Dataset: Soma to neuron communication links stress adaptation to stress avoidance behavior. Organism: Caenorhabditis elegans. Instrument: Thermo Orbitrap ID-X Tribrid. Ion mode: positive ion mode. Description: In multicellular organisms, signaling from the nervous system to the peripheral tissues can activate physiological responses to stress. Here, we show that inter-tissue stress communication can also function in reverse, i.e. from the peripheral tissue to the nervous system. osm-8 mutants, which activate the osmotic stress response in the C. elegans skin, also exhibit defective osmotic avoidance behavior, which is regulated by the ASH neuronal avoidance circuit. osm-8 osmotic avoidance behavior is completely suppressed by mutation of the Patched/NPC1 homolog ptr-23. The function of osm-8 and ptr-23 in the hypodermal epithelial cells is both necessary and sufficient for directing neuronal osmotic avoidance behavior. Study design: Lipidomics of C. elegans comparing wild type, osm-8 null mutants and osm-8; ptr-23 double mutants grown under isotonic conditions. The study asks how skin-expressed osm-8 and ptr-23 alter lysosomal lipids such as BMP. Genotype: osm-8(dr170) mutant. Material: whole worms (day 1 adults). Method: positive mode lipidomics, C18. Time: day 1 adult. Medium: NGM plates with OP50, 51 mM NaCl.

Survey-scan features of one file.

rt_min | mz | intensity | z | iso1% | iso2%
3.43 | 350.3264 | 5.9e5 | - | - | -
3.43 | 486.3460 | 5.6e5 | - | - | -
3.43 | 702.4337 | 4.9e5 | 1 | 50 | -
3.43 | 502.2903 | 3.3e5 | - | - | -
3.43 | 718.4658 | 3.2e5 | 1 | 48 | -
3.43 | 393.3363 | 3.2e5 | - | - | -
3.43 | 378.3577 | 3.0e5 | - | - | -
3.43 | 379.2158 | 2.3e5 | - | - | -
3.43 | 310.2741 | 2.1e5 | - | - | -
3.43 | 410.3629 | 1.8e5 | - | - | -
3.43 | 334.3315 | 1.6e5 | - | - | -
3.43 | 550.3224 | 1.5e5 | - | - | -
3.43 | 335.1895 | 1.3e5 | - | - | -
3.43 | 638.4028 | 1.2e5 | - | - | -
3.43 | 818.4795 | 1.1e5 | - | - | -
3.43 | 532.3113 | 1.1e5 | - | - | -
3.43 | 502.3372 | 1.0e5 | - | - | -
3.43 | 458.3112 | 1.0e5 | - | - | -
3.46 | 333.2999 | 9.9e5 | 1 | 22 | 20
3.46 | 678.4336 | 7.0e5 | 1 | 39 | -
3.46 | 380.3370 | 4.1e5 | - | - | -
3.46 | 363.3104 | 3.1e5 | - | - | -
3.46 | 367.2842 | 2.2e5 | - | - | -
3.46 | 918.5335 | 2.1e5 | - | - | -
3.46 | 564.3278 | 1.9e5 | - | - | -
3.46 | 848.5072 | 1.6e5 | - | - | -
3.46 | 329.1959 | 1.4e5 | - | - | -
3.46 | 460.2694 | 1.1e5 | - | - | -
3.46 | 407.2473 | 1.1e5 | - | - | -
3.48 | 506.3234 | 7.5e5 | - | - | -
3.48 | 434.3475 | 5.3e5 | - | - | -
3.48 | 425.7747 | 3.2e5 | - | - | -
3.48 | 616.3603 | 2.8e5 | - | - | -
3.48 | 620.3573 | 2.5e5 | - | - | -
3.48 | 265.2525 | 2.1e5 | - | - | -
3.48 | 746.9793 | 2.1e5 | 2 | 82 | -
3.48 | 563.3450 | 2.0e5 | - | - | -
3.48 | 739.9713 | 2.0e5 | 2 | 78 | -
3.48 | 778.4494 | 1.9e5 | - | - | -
3.48 | 460.3632 | 1.7e5 | - | - | -
3.48 | 475.3737 | 1.7e5 | - | - | -
3.48 | 666.3972 | 1.6e5 | - | - | -
3.48 | 365.3049 | 1.3e5 | - | - | -
3.48 | 336.3261 | 1.2e5 | - | - | -
3.48 | 382.2434 | 1.1e5 | - | - | -
3.48 | 291.2682 | 1.0e5 | - | - | -
3.51 | 319.2842 | 5.8e5 | - | - | -
3.51 | 548.3705 | 5.6e5 | - | - | -
3.51 | 655.3982 | 4.5e5 | 2 | 62 | -
3.51 | 650.4404 | 3.4e5 | - | - | -
3.51 | 337.2737 | 3.4e5 | - | - | -
3.51 | 636.3865 | 2.8e5 | - | - | -
3.51 | 355.2824 | 2.6e5 | - | - | -
3.51 | 662.9078 | 2.4e5 | - | - | -
3.51 | 888.5241 | 1.8e5 | - | - | -
3.51 | 379.3206 | 1.7e5 | - | - | -
3.51 | 710.4390 | 1.7e5 | - | - | -
3.51 | 934.5285 | 1.7e5 | - | - | -
3.51 | 702.5355 | 1.6e5 | - | - | -
3.51 | 854.5179 | 1.6e5 | - | - | -
3.51 | 364.3421 | 1.5e5 | - | - | -
3.51 | 588.0429 | 1.5e5 | 3 | 102 | -
3.51 | 430.3160 | 1.4e5 | - | - | -
3.51 | 634.3708 | 1.3e5 | - | - | -
3.51 | 498.4153 | 1.2e5 | - | - | -
3.51 | 382.3316 | 1.1e5 | - | - | -
3.51 | 474.3423 | 1.1e5 | - | - | -
3.51 | 470.4204 | 1.0e5 | - | - | -
3.54 | 618.3784 | 6.8e5 | 1 | 42 | -
3.54 | 884.5282 | 4.5e5 | 1 | 48 | -
3.54 | 903.5422 | 2.7e5 | - | - | -
3.54 | 531.9953 | 2.2e5 | - | - | -
3.54 | 398.3628 | 1.8e5 | - | - | -
3.54 | 881.5604 | 1.7e5 | 2 | 115 | -
3.54 | 553.2559 | 1.7e5 | - | - | -
3.54 | 901.5262 | 1.5e5 | - | - | -
3.54 | 800.4706 | 1.5e5 | - | - | -
3.54 | 442.3890 | 1.4e5 | - | - | -
3.54 | 718.4288 | 1.4e5 | - | - | -
3.54 | 908.5271 | 1.3e5 | - | - | -
3.54 | 555.0387 | 1.3e5 | - | - | -
3.54 | 660.3861 | 1.3e5 | - | - | -
3.54 | 297.2787 | 1.3e5 | - | - | -
3.54 | 920.5483 | 1.1e5 | - | - | -
3.54 | 253.2162 | 1.0e5 | - | - | -
3.56 | 352.3210 | 6.6e5 | - | - | -
3.56 | 673.4268 | 5.2e5 | - | - | -
3.56 | 796.9872 | 3.3e5 | 2 | 117 | -
3.56 | 275.2581 | 2.9e5 | - | - | -
3.56 | 658.5099 | 2.8e5 | - | - | -
3.56 | 860.5279 | 1.8e5 | - | - | -
3.56 | 844.4968 | 1.6e5 | 1 | 64 | -
3.56 | 672.5253 | 1.5e5 | - | - | -
3.56 | 858.5119 | 1.5e5 | - | - | -
3.59 | 608.3925 | 7.4e5 | 1 | 35 | -
3.59 | 614.4839 | 4.3e5 | 1 | 32 | -
3.59 | 666.4347 | 4.2e5 | 1 | 29 | -
3.59 | 724.4387 | 2.9e5 | - | - | -
3.59 | 866.5171 | 2.4e5 | 1 | 54 | -
3.59 | 446.3476 | 2.1e5 | - | - | -
